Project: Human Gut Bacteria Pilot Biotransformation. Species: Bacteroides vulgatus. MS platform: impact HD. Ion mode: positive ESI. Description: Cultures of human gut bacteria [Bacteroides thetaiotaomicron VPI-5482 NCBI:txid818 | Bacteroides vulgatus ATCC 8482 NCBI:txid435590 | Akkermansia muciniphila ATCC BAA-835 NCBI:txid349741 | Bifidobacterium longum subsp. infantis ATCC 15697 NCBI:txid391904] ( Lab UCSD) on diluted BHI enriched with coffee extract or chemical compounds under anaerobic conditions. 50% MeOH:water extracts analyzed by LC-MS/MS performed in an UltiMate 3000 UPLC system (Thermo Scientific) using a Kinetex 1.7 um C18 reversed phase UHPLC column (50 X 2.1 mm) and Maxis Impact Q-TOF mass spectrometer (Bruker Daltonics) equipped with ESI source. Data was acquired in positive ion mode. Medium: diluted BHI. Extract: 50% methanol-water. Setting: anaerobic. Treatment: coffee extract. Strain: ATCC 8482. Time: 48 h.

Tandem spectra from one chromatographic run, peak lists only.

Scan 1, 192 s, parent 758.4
**Vs, 60-100%** 344.2
**S, 25-60%** 588.3
**M, 5-25%** 268.1 227.1 215.1 345.2 217.1 245.1 589.3 758.4 199.1 229.1 659.3 415.2

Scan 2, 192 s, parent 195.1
**Vs, 60-100%** 138.0
**S, 25-60%** 132.9 150.9
**M, 5-25%** 195.1 110.0 90.9 123.0 98.9 168.9 83.0 155.9 72.9 139.0
**W, 0-5%** 142.9

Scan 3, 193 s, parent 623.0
**Vs, 60-100%** 623.0 540.0
**S, 25-60%** 478.0 558.0
**M, 5-25%** 476.0 394.0 456.0 416.0 414.0 541.0 351.9 331.9
**W, 0-5%** 458.0 289.9

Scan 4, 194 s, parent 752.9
**Vs, 60-100%** 215.1
**S, 25-60%** 653.4 453.2 340.1 638.4
**M, 5-25%** 226.1 540.3 216.1 654.4 316.2 639.3 537.3 620.3 522.3

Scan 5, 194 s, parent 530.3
**Vs, 60-100%** 229.1
**S, 25-60%** 155.0 127.0
**M, 5-25%** 70.0 230.1 284.1 120.0 156.1 419.7 302.1 183.1 171.1 419.2 217.1

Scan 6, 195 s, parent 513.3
**Vs, 60-100%** 245.1
**S, 25-60%** 455.3 171.1
**M, 5-25%** 342.2 472.3 246.1 217.1 427.3 70.0 199.1 120.0 456.3 195.1 72.0

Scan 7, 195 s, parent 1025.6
**Vs, 60-100%** 827.4
**S, 25-60%** 828.4 1025.6 781.5 583.3
**M, 5-25%** 782.5 829.4 584.3 342.2 455.3 653.4 783.5 245.1
**W, 0-5%** 373.2

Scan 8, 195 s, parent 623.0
**Vs, 60-100%** 623.0 540.0
**S, 25-60%** 558.0 478.0
**M, 5-25%** 476.0 394.0 456.0 416.0 414.0 331.9 541.0 351.9
**W, 0-5%** 458.0 289.9

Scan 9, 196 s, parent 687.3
**Vs, 60-100%** 229.1
**M, 5-25%** 440.2 217.1 230.1 212.1 288.1 534.2 189.1 685.4 647.3 441.2 309.1 648.3 535.2

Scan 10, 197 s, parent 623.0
**Vs, 60-100%** 623.0 540.0
**S, 25-60%** 478.0 558.0
**M, 5-25%** 394.0 476.0 456.0 414.0 331.9 416.0 541.0 351.9 289.9
**W, 0-5%** 479.0

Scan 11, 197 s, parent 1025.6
**Vs, 60-100%** 827.4
**S, 25-60%** 828.4 1025.6 781.5 583.3
**M, 5-25%** 782.5 829.4 455.3 373.2 584.3 653.4 245.1 342.2 682.4

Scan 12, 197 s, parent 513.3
**Vs, 60-100%** 245.1
**S, 25-60%** 171.1 455.3
**M, 5-25%** 513.2 342.2 120.0 116.0 472.3 70.0 217.1 343.2 427.3 246.1 199.1

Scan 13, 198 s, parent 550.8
**Vs, 60-100%** 230.1
**S, 25-60%** 365.2
**M, 5-25%** 235.1 337.2 213.1 245.1 136.0 217.1 231.1 70.0 155.0 252.1 337.1 183.1

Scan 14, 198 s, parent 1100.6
**Vs, 60-100%** 594.3 1100.6
**S, 25-60%** 365.2 838.4 595.3 871.5
**M, 5-25%** 609.3 230.1 839.4 610.3 366.2 337.1 263.1 507.3

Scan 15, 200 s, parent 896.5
**Vs, 60-100%** 698.4
**S, 25-60%** 699.4
**M, 5-25%** 455.3 342.2 896.5 781.5 583.3 782.5 700.4 199.1 456.3 653.4 555.3 681.4

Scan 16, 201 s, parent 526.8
**Vs, 60-100%** 229.1
**M, 5-25%** 230.1 86.0 523.3 169.1 70.0 183.1 441.8 376.2 313.7 143.1 342.2 110.0 410.2

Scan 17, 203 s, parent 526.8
**Vs, 60-100%** 229.1
**M, 5-25%** 169.1 230.1 70.0 313.7 155.0 410.2 183.1 116.0 442.3 398.7 86.0 314.2 523.3

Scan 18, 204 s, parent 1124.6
**Vs, 60-100%** 926.5
**S, 25-60%** 781.5 927.5 1124.6 583.3
**M, 5-25%** 782.5 928.5 584.3 455.3 344.2 472.2 653.4 342.2 783.5

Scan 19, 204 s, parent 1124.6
**Vs, 60-100%** 926.5
**S, 25-60%** 927.5 781.5 1124.6 583.3
**M, 5-25%** 782.5 584.3 928.5 344.2 455.3 472.2 342.2 653.4 783.5

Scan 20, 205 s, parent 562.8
**Vs, 60-100%** 344.2 171.1 455.3 227.1 199.1
**S, 25-60%** 472.3 342.2 199.1 427.3 245.1 326.2 556.3
**M, 5-25%** 229.1 70.0

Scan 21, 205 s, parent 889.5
**Vs, 60-100%** 383.2
**S, 25-60%** 627.4 229.1 384.2
**M, 5-25%** 889.5 263.1 628.4 286.2 360.2 530.3 245.1 217.1
**W, 0-5%** 230.1 629.4

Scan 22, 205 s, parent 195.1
**Vs, 60-100%** 138.0
**S, 25-60%** 195.1 150.9 132.9
**M, 5-25%** 72.9 110.0 83.0 142.9 123.0 168.9 90.9 139.0 69.0 148.9

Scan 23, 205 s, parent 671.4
**Vs, 60-100%** 473.3
**M, 5-25%** 376.2 474.3 245.1 217.1 279.2 377.2
**W, 0-5%** 475.3 120.0 425.2 360.2 397.2 171.1 199.1

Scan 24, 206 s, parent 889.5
**Vs, 60-100%** 383.2
**S, 25-60%** 627.4 229.1
**M, 5-25%** 384.2 628.4 889.5 286.2 245.1 217.1 360.2 263.1 337.2 629.4 399.2

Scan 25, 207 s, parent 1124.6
**Vs, 60-100%** 926.5
**S, 25-60%** 927.5 781.5 1124.6 583.3
**M, 5-25%** 455.3 928.5 782.5 584.3 344.2 342.2 427.2 199.1 653.4

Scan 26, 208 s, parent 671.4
**Vs, 60-100%** 473.3
**M, 5-25%** 474.3 376.2 245.1 360.2 199.1 377.2 279.1
**W, 0-5%** 120.0 342.2 156.0 195.1 217.1 341.2

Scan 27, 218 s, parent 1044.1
**Vs, 60-100%** 245.1
**S, 25-60%** 827.4 583.3
**M, 5-25%** 828.4 1032.6 584.3 373.2 455.3 246.1 342.2 356.1 308.2 486.3
**W, 0-5%** 70.0

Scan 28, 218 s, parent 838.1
**Vs, 60-100%** 245.1
**M, 5-25%** 583.3 653.4 455.3 827.4 246.1 342.2 340.2 584.3 537.3 453.2 173.1 635.3 654.4

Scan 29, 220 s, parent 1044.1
**Vs, 60-100%** 245.1
**S, 25-60%** 827.4
**M, 5-25%** 583.3 246.1 829.4 828.4 373.2 1032.6 455.3 865.5 584.3
**W, 0-5%** 638.3 866.5 355.2

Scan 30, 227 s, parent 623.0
**Vs, 60-100%** 623.0 540.0
**S, 25-60%** 478.0 558.0
**M, 5-25%** 476.0 394.0 456.0 414.0 416.0 331.9 541.0 351.9
**W, 0-5%** 458.0 353.9

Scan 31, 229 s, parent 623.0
**Vs, 60-100%** 623.0 540.0
**S, 25-60%** 478.0 558.0
**M, 5-25%** 456.0 476.0 394.0 414.0 416.0 541.0 331.9 351.9 458.0
**W, 0-5%** 289.9

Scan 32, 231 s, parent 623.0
**Vs, 60-100%** 623.0 540.0
**S, 25-60%** 478.0 558.0
**M, 5-25%** 456.0 476.0 394.0 414.0 541.0 416.0 331.9 351.9
**W, 0-5%** 458.0

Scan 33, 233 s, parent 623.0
**Vs, 60-100%** 623.0 540.0
**S, 25-60%** 478.0 558.0
**M, 5-25%** 394.0 476.0 456.0 414.0 331.9 416.0 541.0 458.0 351.9
**W, 0-5%** 289.9

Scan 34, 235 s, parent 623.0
**Vs, 60-100%** 623.0 540.0
**S, 25-60%** 558.0 478.0
**M, 5-25%** 476.0 394.0 456.0 416.0 541.0 414.0 331.9 351.9 458.0
**W, 0-5%** 559.0

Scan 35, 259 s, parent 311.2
**Vs, 60-100%** 209.1
**S, 25-60%** 153.0
**M, 5-25%** 191.1 237.1 111.0 210.1 125.0 95.0 135.0 181.1
**W, 0-5%** 105.0 149.0 137.0 238.1

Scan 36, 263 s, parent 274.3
**Vs, 60-100%** 274.3
**M, 5-25%** 106.0 88.0 98.9 135.0 256.2 272.2
**W, 0-5%** 70.0 116.9 167.0

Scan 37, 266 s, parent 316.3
**Vs, 60-100%** 149.0
**S, 25-60%** 105.0
**M, 5-25%** 98.9 150.0 109.1 195.0 256.2 95.0 135.0 293.0 106.0 233.0 123.1
**W, 0-5%** 234.9

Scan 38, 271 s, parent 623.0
**Vs, 60-100%** 623.0 540.0
**S, 25-60%** 558.0 478.0
**M, 5-25%** 476.0 394.0 456.0 414.0 541.0 416.0 351.9 331.9 289.9
**W, 0-5%** 458.0

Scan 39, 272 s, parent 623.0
**Vs, 60-100%** 623.0 540.0
**S, 25-60%** 558.0 478.0
**M, 5-25%** 476.0 394.0 456.0 416.0 414.0 331.9 541.0 351.9 289.9 458.0

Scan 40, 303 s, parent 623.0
**Vs, 60-100%** 623.0 540.0
**S, 25-60%** 478.0 558.0
**M, 5-25%** 394.0 476.0 456.0 416.0 541.0 414.0 331.9 351.9
**W, 0-5%** 289.9 269.9

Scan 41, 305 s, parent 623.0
**Vs, 60-100%** 623.0 540.0
**S, 25-60%** 478.0 558.0
**M, 5-25%** 476.0 394.0 456.0 351.9 416.0 414.0 541.0 331.9 289.9 353.9

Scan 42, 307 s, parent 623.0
**Vs, 60-100%** 623.0 540.0
**S, 25-60%** 478.0 558.0
**M, 5-25%** 456.0 476.0 414.0 416.0 394.0 541.0 351.9 331.9
**W, 0-5%** 396.0 289.9

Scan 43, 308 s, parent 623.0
**Vs, 60-100%** 623.0 540.0
**S, 25-60%** 558.0 478.0
**M, 5-25%** 476.0 394.0 456.0 414.0 416.0 331.9 351.9 541.0
**W, 0-5%** 353.9 458.0

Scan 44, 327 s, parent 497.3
**Vs, 60-100%** 497.3
**S, 25-60%** 441.2
**M, 5-25%** 442.2 104.9 187.0 128.9 353.1
**W, 0-5%** 123.0

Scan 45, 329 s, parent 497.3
**Vs, 60-100%** 497.3
**M, 5-25%** 441.2
**W, 0-5%** 497.3 442.2 187.0 134.0

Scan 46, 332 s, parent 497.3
**Vs, 60-100%** 497.3
**M, 5-25%** 441.2 442.2
**W, 0-5%** 187.0 104.9 364.2 385.1 269.0 443.2 351.2 413.3 128.9

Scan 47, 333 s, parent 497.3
**Vs, 60-100%** 497.3
**S, 25-60%** 441.2
**M, 5-25%** 442.2
**W, 0-5%** 385.1 187.0 104.9 443.2 309.1 175.0 337.1

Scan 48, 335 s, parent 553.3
**Vs, 60-100%** 363.2
**S, 25-60%** 307.1 419.2 251.0 364.2
**M, 5-25%** 308.1 420.2 475.3 476.3
**W, 0-5%** 229.0 79.0 550.6 365.2 305.0

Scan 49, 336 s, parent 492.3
**Vs, 60-100%** 363.2 307.1
**S, 25-60%** 251.0 364.2
**M, 5-25%** 419.2 441.2 308.1 187.0 252.0 420.2 175.0 128.9 104.9 475.3

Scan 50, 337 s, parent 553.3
**Vs, 60-100%** 363.2
**S, 25-60%** 307.1 419.2
**M, 5-25%** 364.2 229.0 251.0 475.3 308.1 252.0 420.2 304.9 184.9 550.6
**W, 0-5%** 365.2

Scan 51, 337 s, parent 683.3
**Vs, 60-100%** 519.3
**S, 25-60%** 520.3
**M, 5-25%** 521.3 188.9
**W, 0-5%** 229.0 497.3 337.1 683.3 269.0 363.2 498.3

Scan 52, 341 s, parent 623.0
**Vs, 60-100%** 623.0 540.0
**S, 25-60%** 558.0 478.0
**M, 5-25%** 476.0 394.0 456.0 416.0 414.0 229.0 541.0 331.9 351.9 353.9

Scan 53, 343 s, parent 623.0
**Vs, 60-100%** 623.0 540.0
**S, 25-60%** 558.0 478.0
**M, 5-25%** 476.0 394.0 456.0 414.0 541.0 416.0 229.0 458.0 331.9 351.9

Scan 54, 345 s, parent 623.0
**Vs, 60-100%** 623.0 540.0
**S, 25-60%** 478.0 558.0
**M, 5-25%** 476.0 394.0 416.0 456.0 414.0 541.0 229.0 331.9 351.9 289.9

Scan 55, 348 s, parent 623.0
**Vs, 60-100%** 623.0 540.0
**S, 25-60%** 558.0 478.0
**M, 5-25%** 476.0 394.0 456.0 414.0 541.0 229.0 416.0 331.9
**W, 0-5%** 458.0 291.9

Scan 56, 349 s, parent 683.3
**Vs, 60-100%** 519.3
**S, 25-60%** 520.3
**M, 5-25%** 229.0 680.4 128.9 269.0
**W, 0-5%** 521.3 681.4 497.3

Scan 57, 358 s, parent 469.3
**Vs, 60-100%** 469.3
**M, 5-25%** 184.9 222.9
**W, 0-5%** 104.9 467.3 128.9 82.9 467.2

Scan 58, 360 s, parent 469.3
**Vs, 60-100%** 469.3
**M, 5-25%** 184.9 224.9 128.9 182.9
**W, 0-5%** 242.8 156.9 181.1

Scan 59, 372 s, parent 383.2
**Vs, 60-100%** 301.2
**S, 25-60%** 184.9
**M, 5-25%** 302.2 104.9 135.0 299.1

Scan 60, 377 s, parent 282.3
**Vs, 60-100%** 83.0 97.0 102.0 88.0 265.2 121.1
**S, 25-60%** 123.1

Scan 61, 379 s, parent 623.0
**Vs, 60-100%** 623.0 540.0
**M, 5-25%** 478.0 558.0 476.0 414.0 394.0 416.0 456.0 541.0 184.9 331.9 353.9 289.9

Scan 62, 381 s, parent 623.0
**Vs, 60-100%** 623.0 540.0
**S, 25-60%** 558.0
**M, 5-25%** 478.0 476.0 416.0 456.0 394.0 541.0 331.9 351.9 184.9 414.0 229.0

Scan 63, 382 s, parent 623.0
**Vs, 60-100%** 623.0 540.0
**S, 25-60%** 478.0
**M, 5-25%** 558.0 476.0 456.0 394.0 414.0 541.0 184.9 416.0 331.9
**W, 0-5%** 329.9 229.0

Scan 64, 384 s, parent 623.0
**Vs, 60-100%** 623.0 540.0
**S, 25-60%** 478.0
**M, 5-25%** 558.0 476.0 456.0 394.0 541.0 414.0 184.9 416.0 458.0 331.9
**W, 0-5%** 479.0

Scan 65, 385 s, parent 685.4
**Vs, 60-100%** 685.4
**M, 5-25%** 519.3 184.9 520.3 284.8
**W, 0-5%** 346.8 424.8 266.9 354.8

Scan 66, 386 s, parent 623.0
**Vs, 60-100%** 623.0 540.0
**S, 25-60%** 558.0 478.0
**M, 5-25%** 394.0 184.9 456.0 541.0 476.0 416.0 414.0 351.9 346.8 289.9

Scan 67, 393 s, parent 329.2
**Vs, 60-100%** 184.9
**M, 5-25%** 104.9 185.9 186.9 329.2 255.1 80.9 82.9 202.9

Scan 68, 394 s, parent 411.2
**Vs, 60-100%** 329.2
**S, 25-60%** 184.9
**M, 5-25%** 104.9 330.2 185.9 209.0 411.1

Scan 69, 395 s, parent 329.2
**Vs, 60-100%** 184.9
**M, 5-25%** 104.9 329.2 185.9 186.9 327.2 182.9 327.4 197.0 197.1
**W, 0-5%** 202.1 80.9 187.0

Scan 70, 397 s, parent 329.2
**Vs, 60-100%** 184.9
**M, 5-25%** 185.9 104.9 329.2 327.4 187.0 80.9 186.9
**W, 0-5%** 326.4

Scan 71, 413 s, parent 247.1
**Vs, 60-100%** 124.0
**S, 25-60%** 148.1 184.9
**M, 5-25%** 107.0 165.1 104.9 162.9 125.1 185.9 149.1

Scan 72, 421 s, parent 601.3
**Vs, 60-100%** 519.3
**M, 5-25%** 520.3 184.9 521.3 601.5
**W, 0-5%** 599.5 185.9 284.8 346.8 132.9 599.5 229.0 308.9 522.3

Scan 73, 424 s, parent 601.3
**Vs, 60-100%** 519.3
**S, 25-60%** 520.3
**M, 5-25%** 184.9 346.8
**W, 0-5%** 601.5 521.3 601.5 185.9 242.8 599.4 599.5 262.9 269.0 232.9

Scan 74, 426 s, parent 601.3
**Vs, 60-100%** 519.3
**S, 25-60%** 520.3
**M, 5-25%** 184.9 521.3 601.5 187.0
**W, 0-5%** 104.9 284.8 601.5 321.2 599.5 266.9 107.9 185.9

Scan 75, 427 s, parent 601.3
**Vs, 60-100%** 519.3
**S, 25-60%** 520.3
**M, 5-25%** 184.9 346.8
**W, 0-5%** 599.5 266.9 601.5 185.9 366.8 187.0 601.4 599.5 104.9 521.3

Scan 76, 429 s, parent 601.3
**Vs, 60-100%** 519.3
**S, 25-60%** 520.3
**M, 5-25%** 184.9 187.0
**W, 0-5%** 266.9 521.3 601.5 599.5 104.9 242.8 599.5 337.1 133.0 204.9

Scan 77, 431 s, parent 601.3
**Vs, 60-100%** 519.3
**S, 25-60%** 520.3
**M, 5-25%** 184.9 521.3
**W, 0-5%** 187.0 601.5 284.8 175.0 379.0 601.5 579.9

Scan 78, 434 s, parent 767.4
**Vs, 60-100%** 685.4
**S, 25-60%** 686.4
**M, 5-25%** 184.9 519.3 687.5 446.7 102.1 587.5
**W, 0-5%** 104.9 765.4 688.4 683.3 588.6 459.2

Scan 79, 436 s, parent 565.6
**Vs, 60-100%** 282.3 310.3
**S, 25-60%** 184.9
**M, 5-25%** 311.3 299.3 309.3 281.3 327.3 283.3 307.1 563.4 107.9 185.9 565.6

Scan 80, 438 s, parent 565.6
**Vs, 60-100%** 282.3 310.3
**S, 25-60%** 184.9
**M, 5-25%** 311.3 281.3 299.3 309.3 327.3 563.4 104.9 337.1 283.3 80.9 565.4

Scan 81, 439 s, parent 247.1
**Vs, 60-100%** 124.0
**S, 25-60%** 148.1 184.9
**M, 5-25%** 107.0 165.1 80.9 167.0 104.9 82.9 107.9 125.0

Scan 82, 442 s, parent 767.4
**Vs, 60-100%** 685.4
**S, 25-60%** 686.4
**M, 5-25%** 519.3 687.4 102.1
**W, 0-5%** 765.5 765.4 266.9 348.9 346.8 184.9 688.4 347.8 723.4

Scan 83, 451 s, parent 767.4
**Vs, 60-100%** 685.4
**S, 25-60%** 686.4
**M, 5-25%** 687.4 519.3 184.9 102.1 104.9
**W, 0-5%** 269.0 520.3 197.0 703.4 266.9 283.1

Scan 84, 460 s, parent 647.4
**Vs, 60-100%** 647.4
**W, 0-5%** 184.9 104.9 587.5 337.1 187.0 197.0 645.5 645.4 107.9 559.3 645.5 323.1 197.0

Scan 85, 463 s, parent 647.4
**Vs, 60-100%** 647.4
**W, 0-5%** 337.1 184.9 587.5 645.5 187.0 284.8 104.9 645.6 559.5 647.5 645.3 82.9 132.9

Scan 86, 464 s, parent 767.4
**Vs, 60-100%** 685.4
**S, 25-60%** 686.4
**M, 5-25%** 687.4 519.3
**W, 0-5%** 102.1 187.0 765.4 104.9 520.3 683.3 132.9 688.4 197.0 767.8

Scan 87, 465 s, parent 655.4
**Vs, 60-100%** 655.4 460.3
**S, 25-60%** 461.3
**M, 5-25%** 445.3
**W, 0-5%** 446.3 175.0 519.3 655.6 184.9 337.1 447.3 443.3 266.9 137.0

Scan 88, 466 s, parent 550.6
**Vs, 60-100%** 550.6
**M, 5-25%** 104.9 184.9
**W, 0-5%** 187.0 298.3 386.2 209.1 123.0 211.1 548.4 301.2 469.3 469.2 132.9

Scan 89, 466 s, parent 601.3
**Vs, 60-100%** 519.3
**S, 25-60%** 520.3
**M, 5-25%** 601.5
**W, 0-5%** 104.9 187.0 133.0 521.3 599.5 123.0 184.9 265.1 599.3 313.1 601.5

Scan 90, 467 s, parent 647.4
**Vs, 60-100%** 647.4
**M, 5-25%** 608.4
**W, 0-5%** 609.4 104.9 337.1 587.5 588.5 645.5 176.0 137.0 242.8 184.9 229.0 266.9

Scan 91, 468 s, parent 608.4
**Vs, 60-100%** 608.4
**W, 0-5%** 184.9 104.9 310.3 605.4 269.0 187.0 176.0 123.0 293.1 191.0 172.9 205.0 284.8
